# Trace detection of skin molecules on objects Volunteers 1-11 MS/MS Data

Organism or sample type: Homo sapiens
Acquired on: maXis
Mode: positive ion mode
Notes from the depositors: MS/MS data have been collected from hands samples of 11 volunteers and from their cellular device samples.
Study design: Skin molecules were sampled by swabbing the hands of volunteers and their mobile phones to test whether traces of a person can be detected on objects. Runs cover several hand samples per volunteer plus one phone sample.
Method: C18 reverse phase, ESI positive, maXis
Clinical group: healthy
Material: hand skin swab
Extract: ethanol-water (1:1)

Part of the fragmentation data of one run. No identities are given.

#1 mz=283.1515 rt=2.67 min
      m/z      Int.
-------------------
 115.0832       228
 120.0741       264
 131.0966       248
 135.0773       217
 138.0663       212
 156.1597       243
 187.0109       290
 191.1046       207
 202.1022       280
 207.1349       186
 226.9367       223
 229.1131       280
 243.2265       238
 245.0670       326
 248.1308       238
 251.0782       238
 263.1255       212
 264.9029       274
 267.1672       191
 273.1691       305
 281.1397       383
 283.1540       999

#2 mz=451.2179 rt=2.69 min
      m/z      Int.
-------------------
  86.1013        71
 102.0580        76
 185.1605        78
 224.0278        85
 228.1547        71
 260.1433        76
 264.0845        71
 267.1541       125
 275.1086        81
 299.2179        76
 341.2165        71
 352.0695        80
 375.4404        76
 384.7345        85
 393.2031       171
 418.8891        91
 425.2059        88
 433.6920        76
 449.0259        81
 449.2746        87
 449.5065        92
 451.2123       999

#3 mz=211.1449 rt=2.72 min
      m/z      Int.
-------------------
  91.0556       339
  93.0669       233
  97.1026       200
  99.9831       239
 114.0910       311
 127.0812       233
 128.1236       261
 134.1059       328
 137.0050       250
 149.1372       244
 150.0665       300
 151.1062       361
 167.0193       283
 168.0748       239
 172.9651       339
 182.0398       361
 183.1551       255
 188.0757       266
 192.1259       239
 193.0809       261
 194.1187       239
 211.1474       999

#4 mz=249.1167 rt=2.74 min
      m/z      Int.
-------------------
 111.0802       377
 123.0775       202
 141.9799       170
 153.0585       250
 154.0616       182
 156.9260       163
 157.0805       159
 159.0785       218
 160.0709       198
 175.0966       214
 189.0945       206
 191.1055       380
 197.0615       182
 204.9792       155
 213.0442       190
 213.1086       329
 221.1110       230
 227.0984       373
 231.1241       380
 233.0689       166
 234.0868       182
 249.1148       999

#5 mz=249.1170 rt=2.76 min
      m/z      Int.
-------------------
 117.0672       249
 143.0316       120
 157.0555       171
 157.0878       140
 175.1001       126
 183.0742       157
 191.1060       131
 191.1291       137
 204.0718       137
 205.0897       157
 207.1575       123
 213.0345       126
 213.1286       123
 218.0988       151
 225.1005       185
 227.1023       437
 228.1034       145
 231.1176       185
 233.0721       487
 238.0746       179
 241.1934       134
 249.1145       999

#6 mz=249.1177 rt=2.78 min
      m/z      Int.
-------------------
 111.0775       147
 111.1048       125
 156.0528       128
 159.0803       141
 166.9885       157
 169.0715       144
 172.0978       144
 183.0805       157
 189.0424       138
 191.1046       197
 205.0893       141
 208.9506       157
 215.0578       144
 217.1425       138
 219.0310       179
 227.0505       191
 227.1033       514
 230.9540       132
 231.1207       150
 233.0838       157
 238.9594       157
 249.1146       999

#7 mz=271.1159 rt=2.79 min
      m/z      Int.
-------------------
  86.1050       929
  89.0569       771
 120.0885       719
 130.0761       982
 132.1004       824
 138.0873       649
 157.8068       753
 164.1962       806
 165.0767       649
 170.9751       666
 178.0475       753
 189.0398       753
 213.0530       771
 213.1488       894
 226.0387       894
 229.0899       912
 232.0555       701
 233.0838       753
 242.9326       999
 250.0738       666
 252.1002       771
 265.7354       683

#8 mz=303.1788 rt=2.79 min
      m/z      Int.
-------------------
  82.1125       103
  86.0967       105
 112.0670       103
 132.1119       261
 143.1159       182
 154.0567       123
 158.1217       140
 161.0917       119
 171.1119       195
 189.1219       123
 211.0084       121
 212.8585       103
 215.0870       138
 267.1703       119
 268.1165       112
 281.0785       119
 282.1265       114
 287.2271       112
 288.0602       110
 292.0606       105
 295.1754       138
 303.1784       999

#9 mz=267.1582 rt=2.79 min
      m/z      Int.
-------------------
 115.0682       246
 123.0863       323
 128.0719       266
 161.0942       261
 171.0761       210
 172.1369       225
 185.0820       230
 189.0535       241
 189.1164       277
 199.0740       230
 204.0772       241
 209.1145       282
 213.1110       271
 219.0958       210
 234.0747       220
 239.1439       236
 247.1011       261
 249.1133       999
 250.1105       297
 250.1415       323
 265.1327       236
 267.1554       738

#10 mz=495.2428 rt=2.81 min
      m/z      Int.
-------------------
  92.0548        50
 136.0824        51
 147.0727        53
 151.0402        72
 267.1119        78
 277.1357        53
 323.1588        57
 347.1867        51
 350.1837        59
 359.2522        56
 381.7249        50
 396.8318        51
 401.4928        54
 414.9581        58
 425.8459        53
 437.2355       133
 453.1445        51
 466.8754        54
 467.9934        63
 492.3360        63
 493.2635        54
 495.2417       999

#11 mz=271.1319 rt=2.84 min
      m/z      Int.
-------------------
  90.9760       735
 133.0830       999
 138.0570       942
 158.9206       867
 163.0210       848
 165.0818       867
 195.1315       679
 204.0266       829
 205.1246       980
 205.9800       942
 208.0604       754
 209.1175       791
 211.0460       867
 211.1183       904
 226.1195       659
 227.1053       848
 233.0748       923
 234.0900       679
 247.9335       942
 248.9555       791
 249.0591       659
 251.0806       735

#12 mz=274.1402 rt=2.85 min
      m/z      Int.
-------------------
  99.0448       363
 103.0753       119
 111.0756       440
 125.0337       105
 126.1057       300
 137.0936       321
 167.0838       321
 169.0873       307
 197.0729       328
 202.0712       265
 214.1375       245
 221.1261       251
 225.0443       307
 234.9521       259
 240.2527       245
 241.9636       349
 242.2049       405
 243.1127       175
 252.0847       307
 253.0994       335
 255.1203       335
 274.1400       999

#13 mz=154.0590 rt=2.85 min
      m/z      Int.
-------------------
 109.0724        60
 121.0438       566
 127.0394       259
 128.0383       241
 141.0503       217
 146.0519       235
 154.0590       999

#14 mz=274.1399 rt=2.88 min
      m/z      Int.
-------------------
  86.0995       269
  95.0247       233
 107.0627       251
 141.0502       215
 155.1059       166
 159.9654       251
 161.0590       296
 168.9941       211
 194.0523       229
 199.0938       161
 214.0675       220
 219.0488       139
 226.1136       220
 228.1068       260
 251.1634       282
 257.2357       143
 259.1468       157
 267.1543       242
 270.1991       193
 271.1808       121
 272.1282       188
 274.1390       999

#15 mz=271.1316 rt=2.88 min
      m/z      Int.
-------------------
  85.0288        82
  89.0570        83
 119.0403        72
 139.0449        82
 141.1329        96
 153.0488        76
 184.0824        93
 189.0421        80
 207.0891        80
 211.0605        78
 212.8616        96
 216.1268        80
 224.1768        96
 225.0710        74
 234.0566        96
 237.1161        82
 247.0481       106
 249.1101       246
 251.0783        70
 260.1082        87
 267.0698       102
 271.1297       999

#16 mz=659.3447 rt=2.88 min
      m/z      Int.
-------------------
 130.0648       357
 195.1066       274
 217.1367       264
 238.0964       259
 245.1135       999
 246.1110       543
 265.1426       274
 270.1795       326
 286.1160       254
 389.1595       280
 391.1670       259
 415.2541       383
 484.2979       269
 489.2402       264
 567.2229       280
 594.7476       326
 638.3120       321
 652.8249       269
 655.7195       295
 656.8405       274
 657.2570       254
 659.3413       642

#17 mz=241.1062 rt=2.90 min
      m/z      Int.
-------------------
  91.0557        99
 104.0042        44
 112.0839        64
 119.0685        59
 147.0413        80
 155.1077        97
 159.0360        78
 160.9706        89
 163.0769        55
 175.0667       100
 181.0858        19
 189.0946        78
 198.0288        53
 207.9285        85
 210.1484        91
 220.0743        57
 226.1733        82
 232.0556        78
 236.9102        68
 241.1038       999

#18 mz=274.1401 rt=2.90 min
      m/z      Int.
-------------------
  86.0956       161
  95.0867       125
 115.0725       141
 131.0716       130
 139.0472       150
 146.1071       150
 155.0037       119
 177.1147       127
 207.0748       122
 213.0502       119
 228.8342       110
 231.1355       116
 234.0626       161
 234.1600       133
 234.9520       110
 243.0195       161
 253.1604       116
 254.1662       108
 257.1304       116
 262.1135       170
 264.1040       144
 274.1360       999

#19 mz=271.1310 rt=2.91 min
      m/z      Int.
-------------------
  86.0995       209
 104.1137       171
 128.9535       145
 155.1424       171
 161.0665       198
 173.0620       153
 183.0906       186
 189.0393       194
 190.0448       149
 192.1481       227
 193.1418       157
 198.1044       183
 199.1302       198
 205.0884       205
 207.0461       145
 211.2138       160
 218.0990       220
 227.0985       186
 233.0748       160
 249.1124       198
 264.1331       171
 271.1294       999

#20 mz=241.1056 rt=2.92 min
      m/z      Int.
-------------------
  90.0695        80
  98.9911        71
 101.0598        97
 107.0832        71
 123.0797        67
 141.0950        71
 147.0822        67
 154.0912        95
 163.1022        71
 166.9344        99
 174.0327        87
 179.1558        97
 181.0842        83
 183.0932       122
 183.1712        80
 198.9589        88
 200.2036        74
 207.0748        78
 222.0673       106
 223.0999        78
 230.1084        81
 241.1051       999

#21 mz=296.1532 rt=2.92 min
      m/z      Int.
-------------------
 109.0992       128
 115.0340       128
 153.0929       126
 162.0548       120
 182.1095       145
 200.0798       177
 223.0761       120
 223.8164       136
 233.1991       161
 236.9773       156
 237.1090       134
 249.0840       117
 251.0969       147
 254.2837       126
 255.0518       136
 260.1015       126
 261.1221       136
 277.1103       120
 279.0713       180
 294.1388       142
 294.1955       117
 296.1508       999

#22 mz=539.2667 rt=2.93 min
      m/z      Int.
-------------------
  89.0587       118
 181.0533       215
 199.0431       122
 207.0832       129
 225.0051       116
 245.9300       116
 347.1346       131
 404.2190       122
 417.2176       118
 429.7495       129
 432.1855       118
 445.1232       116
 481.2589       174
 481.2761       193
 491.2972       127
 491.4711       152
 498.4989       159
 507.4893       340
 509.9991       134
 534.1310       159
 537.2428       150
 539.2667       999

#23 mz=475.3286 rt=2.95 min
      m/z      Int.
-------------------
 104.0507        41
 162.0269        43
 181.0469        64
 182.0826        47
 192.1092        52
 210.1452        41
 235.1163        54
 250.0924        45
 260.0821        48
 291.0720        44
 297.1569        42
 326.6573        44
 332.2092        42
 342.1977        46
 363.0995        48
 364.2108        45
 372.8240        47
 386.2022        49
 468.1907        43
 473.7153        43
 473.7586        45
 475.3243       999

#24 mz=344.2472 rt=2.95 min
      m/z      Int.
-------------------
  91.0973       182
 115.0361       215
 123.1199       119
 125.1246       130
 130.1207       478
 131.1169       119
 138.0451       125
 155.0728       145
 156.1421       119
 168.0927       148
 170.1230       150
 181.0491       999
 182.0504       192
 185.1675       161
 199.0636       164
 213.1628       270
 227.1312       130
 283.0612       125
 298.1829       130
 310.2018       119
 333.0980       135
 342.2345       130

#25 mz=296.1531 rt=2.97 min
      m/z      Int.
-------------------
 129.0506       137
 139.0486       284
 151.0378       118
 181.0483       163
 191.0386       131
 193.0450       131
 196.0925       121
 204.1373       121
 211.0777       137
 223.1108       131
 237.0932       179
 243.1279       126
 250.1493       126
 255.0519       118
 257.0410       126
 257.2610       124
 272.7616       176
 277.1080       126
 279.1382       118
 292.8123       116
 294.1444       121
 296.1516       999

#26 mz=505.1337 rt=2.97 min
      m/z      Int.
-------------------
 120.0780       224
 134.1059       127
 162.0296       159
 193.0727       140
 201.0912       143
 209.1569       338
 257.2770       178
 274.9206       132
 277.1875       127
 298.1420       132
 319.1242       135
 377.9726       130
 440.1107       130
 440.7493       140
 444.6829       205
 471.1653       143
 472.1964       135
 474.2484       151
 500.2802       173
 503.0956       159
 503.2819       154
 505.1358       999

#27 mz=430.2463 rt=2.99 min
      m/z      Int.
-------------------
  90.0564        29
 115.0406        35
 123.1142        34
 124.0791        28
 124.1219        32
 159.0665        60
 176.0902        69
 183.0583        33
 216.1228       460
 217.1229        89
 238.2099        30
 242.1325        40
 253.1308        30
 263.1836        29
 293.9979        30
 300.1991        31
 335.0833        33
 352.2524        30
 397.2282        30
 406.6622        29
 427.5098        29
 430.2430       999

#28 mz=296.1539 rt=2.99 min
      m/z      Int.
-------------------
  85.0618       159
  89.0588       193
 103.0732       163
 133.0853       220
 135.1236       144
 142.0819       155
 155.0978       216
 161.1271       155
 168.1419       148
 177.1332       185
 182.0801       174
 191.1101       170
 205.2386       151
 233.1294       174
 237.0927       132
 253.1055       174
 277.1511       148
 278.0525       216
 278.1785       204
 279.2211       151
 280.1158       201
 296.1501       999

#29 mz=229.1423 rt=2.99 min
      m/z      Int.
-------------------
 101.0319       204
 105.9379       184
 111.0336       138
 115.0768       260
 128.9625       224
 143.0175       306
 181.9594       168
 182.0479       229
 185.0713       265
 186.9565       296
 212.0759       224
 229.1383       999

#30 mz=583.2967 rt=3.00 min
      m/z      Int.
-------------------
  89.0569       104
 154.0469        89
 158.0818        84
 174.0629       133
 178.0901        96
 195.0871       113
 201.1476        96
 202.0598        93
 243.0660        89
 246.1517       100
 278.8755        93
 293.0234        98
 383.2185       100
 470.1429        96
 482.2820       109
 506.7605        93
 525.2893       235
 527.2954        91
 537.2939        89
 576.1007       106
 581.3218       257
 583.2925       999
